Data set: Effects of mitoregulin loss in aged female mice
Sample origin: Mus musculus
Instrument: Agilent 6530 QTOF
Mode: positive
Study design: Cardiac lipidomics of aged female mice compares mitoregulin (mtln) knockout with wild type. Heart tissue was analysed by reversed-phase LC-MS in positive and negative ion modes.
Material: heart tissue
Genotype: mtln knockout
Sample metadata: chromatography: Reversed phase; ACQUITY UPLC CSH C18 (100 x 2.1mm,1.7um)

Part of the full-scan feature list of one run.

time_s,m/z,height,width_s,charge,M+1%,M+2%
97,803.997,4.1e3,19,2,101,-
97,470.312,2.1e3,19,-,-,-
98,712.416,1.7e4,17,2,77,-
98,455.787,1.0e4,52,-,-,-
98,536.331,4.8e3,7,3,77,-
98,441.537,3.9e3,39,2,33,-
98,881.562,3.2e3,37,2,113,-
98,713.922,2.4e3,16,-,-,-
98,602.720,2.0e3,37,-,-,-
99,607.369,6.4e3,9,2,63,-
99,445.326,2.1e3,7,-,-,-
99,300.323,1.9e3,4,-,-,-
99,592.717,4.4e3,51,1,37,-
99,727.439,2.2e3,9,-,-,-
100,589.377,5.4e3,20,2,66,-
100,394.519,3.5e3,19,-,-,-
100,251.128,2.8e3,11,-,-,-
100,573.370,2.6e3,23,3,100,-
100,445.040,1.8e3,45,-,-,-
101,485.338,4.0e3,4,-,-,-
101,548.370,2.4e3,12,-,-,-
101,385.202,2.2e3,14,-,-,-
101,381.209,1.8e3,16,-,-,-
102,1279.778,2.0e4,9,1,74,30
102,294.208,1.0e4,8,1,26,-
102,503.114,6.9e3,11,1,32,22
102,457.270,4.4e3,11,-,-,-
102,484.987,1.9e3,16,-,-,-
102,788.028,2.5e3,36,-,-,-
102,378.299,2.0e3,7,-,-,-
102,368.314,2.0e3,16,-,-,-
102,381.205,1.9e3,6,-,-,-
103,414.227,1.4e4,9,-,-,-
103,525.355,8.3e3,44,3,98,-
103,538.494,8.2e3,12,1,37,-
103,682.450,7.9e3,77,-,-,-
103,412.319,2.9e3,9,-,-,-
103,364.283,2.7e3,7,-,-,-
103,350.301,1.8e3,13,-,-,-
103,320.702,1.8e3,6,-,-,-
104,452.321,1.1e4,8,1,30,-
104,422.327,5.9e3,11,-,-,-
104,536.323,4.5e3,5,1,27,-
104,470.300,3.1e3,27,-,-,-
104,200.200,8.7e3,8,-,-,-
104,524.479,8.2e3,14,1,46,-
104,454.970,6.7e3,63,-,-,-
104,534.298,6.2e3,8,1,32,-
104,478.236,4.0e3,5,1,40,38
105,520.283,1.5e4,6,1,32,37
105,449.259,2.6e3,12,-,-,-
105,506.274,2.5e3,6,-,-,-
105,472.786,2.2e3,15,1,46,-
106,796.989,1.5e4,13,2,89,-
106,591.851,2.5e3,16,2,77,-
106,123.056,2.3e3,50,-,-,-
106,590.370,1.8e3,4,-,-,-
107,305.168,2.2e4,9,1,21,8
107,531.662,1.3e4,12,3,88,-
107,475.305,3.0e3,4,-,-,-
107,398.998,1.8e3,7,-,-,-
107,719.374,1.7e3,6,-,-,-
107,526.023,4.2e3,37,-,-,-
107,792.567,2.5e3,11,-,-,-
107,532.666,2.5e3,11,-,-,-
107,811.043,2.2e3,43,-,-,-
108,405.527,9.7e3,50,-,-,-
108,455.302,6.2e3,66,-,-,-
109,405.275,1.0e4,46,-,-,-
109,809.541,9.5e3,54,2,98,-
109,660.488,8.5e3,11,1,36,-
109,704.512,6.2e3,11,1,42,-
109,748.540,4.2e3,11,1,43,-
109,527.356,3.0e3,19,-,-,-
109,627.058,2.3e3,29,-,-,-
110,572.436,1.4e4,11,1,32,-
110,616.463,1.1e4,12,-,-,-
110,541.033,6.0e3,50,-,-,-
110,416.329,3.8e3,7,-,-,-
110,443.765,1.7e3,9,2,80,-
111,484.382,2.0e4,12,-,-,-
111,761.402,3.1e3,16,1,58,55
111,291.194,2.7e3,13,-,-,-
111,396.330,2.2e4,13,1,27,-
111,440.358,2.0e4,12,1,27,-
111,528.410,1.6e4,12,1,30,8
111,681.950,8.7e3,64,1,39,-
111,626.055,7.5e3,32,3,117,-
111,225.131,3.6e3,149,-,-,-
111,938.579,2.9e3,28,1,72,-
111,669.437,2.3e3,18,-,-,-
111,444.789,1.7e3,44,-,-,-
112,352.306,1.4e4,13,1,23,-
112,581.379,6.3e3,17,-,-,-
112,308.279,5.7e3,14,-,-,-
112,930.544,5.5e3,9,1,50,56
112,466.777,3.9e3,9,-,-,-
112,384.345,3.5e3,9,-,-,-
112,313.143,2.4e3,11,-,-,-
112,522.339,2.3e3,7,-,-,-
112,467.288,1.9e3,10,-,-,-
112,888.568,1.8e3,50,-,-,-
112,238.098,1.7e3,21,-,-,-
113,465.777,8.2e3,9,2,63,-
113,345.240,7.0e3,14,3,56,-
113,335.278,6.3e3,14,1,28,-
113,291.252,4.8e3,13,-,-,-
113,296.258,3.1e3,12,-,-,-
114,517.859,8.3e3,16,-,-,-
114,310.182,6.3e3,9,2,40,-
114,394.520,2.6e3,31,-,-,-
114,379.305,1.7e3,12,-,-,-
114,357.234,1.8e4,10,3,66,-
114,1069.680,1.8e4,9,1,63,54
114,309.183,1.6e4,9,2,40,-
114,540.699,1.4e4,53,-,-,-
114,405.778,5.7e3,49,-,-,-
114,626.724,5.3e3,30,-,-,-
114,810.544,5.3e3,51,-,-,-
114,470.043,3.4e3,29,-,-,-
114,196.127,2.0e3,188,-,-,-
115,495.341,3.6e3,19,2,45,-
115,469.794,2.9e3,31,-,-,-
115,683.447,1.9e3,41,-,-,-
115,640.731,1.8e3,15,-,-,-
116,548.307,1.0e4,8,2,66,-
116,513.337,9.2e3,11,-,-,-
116,513.830,5.6e3,11,1,43,-
116,406.028,2.3e3,39,-,-,-
116,1095.599,1.7e3,8,1,78,-
116,774.468,5.9e3,9,2,104,-
116,939.079,3.4e3,28,-,-,-
116,342.557,2.8e3,9,3,54,-
116,104.133,2.0e3,34,-,-,-
116,398.587,1.9e3,36,3,69,-
117,544.340,1.9e4,15,1,35,-
117,516.648,4.8e3,11,3,107,-
117,434.785,1.8e3,9,-,-,-
118,597.877,5.4e3,74,-,-,-
118,593.051,4.4e3,49,3,65,-
118,555.376,3.2e3,54,-,-,-
118,557.360,2.7e3,13,2,69,-
118,419.185,1.9e3,9,-,-,-
119,151.096,6.9e3,230,-,-,-
119,596.336,4.6e3,9,-,-,-
119,416.533,2.4e3,33,-,-,-
119,257.181,1.9e3,25,-,-,-
119,114.090,1.8e3,103,-,-,-
119,519.828,2.2e4,9,1,23,-
119,1038.646,7.3e3,9,1,57,26
119,844.544,2.6e3,26,1,65,-
119,168.121,2.1e3,291,-,-,-
119,482.326,2.0e3,9,-,-,-
120,279.159,2.0e4,9,1,20,-
120,301.141,1.1e4,9,1,21,-
120,597.375,7.9e3,72,-,-,-
120,554.706,4.0e3,58,-,-,-
120,542.330,3.4e3,12,-,-,-
120,243.184,2.8e3,26,-,-,-
120,133.082,2.0e3,70,-,-,-
120,317.126,2.0e3,5,-,-,-
121,149.023,1.2e4,9,1,9,-
121,422.777,2.2e3,30,2,78,-
121,349.229,1.9e3,10,-,-,-
121,206.086,1.8e3,11,-,-,-
121,867.059,1.9e4,28,2,57,-
121,563.366,6.3e3,28,3,98,-
121,472.341,3.6e3,9,-,-,-
121,121.051,2.4e3,314,-,-,-
121,676.425,2.4e3,9,2,76,-
122,434.034,1.2e4,25,-,-,-
122,434.281,7.9e3,4,-,-,-
122,442.346,3.8e3,9,-,-,-
122,554.290,3.3e3,8,1,32,-
122,434.535,2.9e3,28,-,-,-
122,423.025,2.2e3,8,-,-,-
122,347.229,2.0e3,14,-,-,-
123,455.638,2.7e3,47,-,-,-
123,845.045,2.4e3,28,-,-,-
124,889.072,1.9e3,50,-,-,-
124,866.557,1.8e4,30,-,-,-
124,369.199,4.8e3,9,1,36,-
124,478.341,2.1e3,9,2,47,-
125,433.783,1.1e4,31,-,-,-
125,569.674,7.5e3,11,3,89,-
125,531.321,3.6e3,57,-,-,-
125,300.288,3.4e3,9,1,27,-
125,423.028,2.3e3,16,-,-,-
125,456.800,2.3e3,14,-,-,-
126,854.005,5.9e3,11,2,95,-
126,579.378,3.7e3,27,-,-,-
126,386.325,2.8e3,10,1,31,-
126,434.808,1.8e3,6,-,-,-
126,570.676,1.8e3,10,-,-,-
126,448.342,1.3e4,9,1,31,6
126,394.765,2.5e3,23,-,-,-
127,762.557,6.6e3,11,1,44,14
127,319.184,3.7e3,9,1,30,-
127,806.582,3.4e3,14,1,52,-
128,745.991,8.3e3,13,2,93,-
